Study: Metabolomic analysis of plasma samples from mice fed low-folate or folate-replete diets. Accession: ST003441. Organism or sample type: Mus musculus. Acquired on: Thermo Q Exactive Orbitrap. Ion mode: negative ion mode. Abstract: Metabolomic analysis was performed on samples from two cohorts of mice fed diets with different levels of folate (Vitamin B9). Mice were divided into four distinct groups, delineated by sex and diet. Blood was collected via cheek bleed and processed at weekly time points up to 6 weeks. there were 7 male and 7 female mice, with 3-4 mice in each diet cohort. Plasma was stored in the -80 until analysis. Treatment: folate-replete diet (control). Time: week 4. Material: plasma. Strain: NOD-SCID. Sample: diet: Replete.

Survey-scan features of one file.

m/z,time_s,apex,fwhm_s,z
153.092,129,1.4e5,13,-
347.224,129,1.4e5,20,-
313.203,129,1.3e5,10,-
199.098,129,1.2e5,5,-
271.156,129,1.2e5,5,-
169.087,129,1.2e5,17,-
219.124,129,1.2e5,5,-
376.227,129,1.1e5,5,-
356.155,129,1.1e5,6,-
201.114,129,1.1e5,17,-
227.093,129,9.3e4,8,-
177.165,129,8.7e4,7,-
211.098,129,8.1e4,16,-
723.499,129,7.8e4,10,-
263.150,131,4.6e5,5,-
179.035,131,3.9e5,5,-
271.192,131,3.8e5,6,-
153.020,131,3.7e5,8,-
258.172,131,3.7e5,6,-
185.028,131,3.7e5,10,-
256.156,131,3.2e5,5,-
134.085,131,3.1e5,5,-
183.103,131,3.1e5,7,-
157.087,131,2.8e5,8,-
163.077,131,2.7e5,7,-
127.077,131,2.7e5,6,-
242.141,131,2.6e5,6,-
279.161,131,2.3e5,6,-
267.124,131,2.0e5,6,-
909.469,131,2.0e5,6,2
337.134,131,2.0e5,8,-
285.171,131,1.9e5,6,-
99.009,131,1.9e5,5,-
163.040,131,1.8e5,13,-
237.135,131,1.8e5,6,-
246.099,131,1.6e5,5,-
443.157,131,1.5e5,5,-
79.957,131,1.4e5,9,-
325.203,131,1.4e5,9,-
575.905,131,1.4e5,5,-
189.114,131,1.4e5,9,-
327.218,131,1.3e5,13,-
154.088,131,1.2e5,12,-
185.082,131,1.1e5,16,-
301.112,131,1.0e5,5,-
489.323,131,1.0e5,7,-
227.129,131,1.0e5,15,-
166.052,131,9.9e4,9,-
335.118,131,9.7e4,5,-
249.150,131,9.6e4,13,-
351.219,131,9.0e4,7,-
341.198,131,8.1e4,14,-
215.093,131,6.9e4,16,-
135.045,131,6.6e4,14,-
236.093,132,3.8e5,9,-
277.112,132,3.6e5,5,-
491.339,132,3.5e5,6,-
171.050,132,2.8e5,7,-
243.161,132,2.3e5,12,-
393.266,132,1.8e5,13,-
400.198,132,1.3e5,6,-
427.257,132,1.0e5,3,-
229.156,132,9.8e4,8,-
217.108,132,8.2e4,9,-
768.505,132,7.1e4,6,-
202.109,133,2.5e5,12,-
429.178,133,1.9e5,6,-
261.135,133,1.3e5,10,-
233.155,133,9.4e4,275,-
171.067,133,8.6e4,15,-
841.550,133,6.1e4,7,-
295.131,134,3.6e5,13,1
181.018,134,1.2e5,10,-
164.072,134,1.0e5,18,-
129.051,134,8.6e4,18,-
328.123,134,8.0e4,6,-
216.071,134,7.7e4,20,-
578.380,134,5.0e4,5,-
321.148,135,4.3e5,13,1
80.965,135,2.7e5,109,-
294.135,135,1.0e5,11,-
129.061,135,1.0e5,15,-
170.083,135,7.5e4,22,-
143.916,135,6.3e4,11,-
310.130,135,4.9e4,14,-
98.398,135,4.3e4,44,-
91.055,135,4.1e4,11,-
182.046,136,2.4e5,14,1
239.060,136,2.4e5,16,-
129.060,136,1.1e5,14,-
248.974,136,1.0e5,189,-
226.018,136,8.3e4,8,-
115.078,136,5.0e4,7,-
152.036,136,4.6e4,29,-
761.551,136,3.9e4,26,-
672.472,136,3.7e4,15,-
242.050,138,2.1e5,13,-
116.929,138,1.2e5,83,-
138.056,138,6.9e4,11,-
861.556,138,5.5e4,9,-
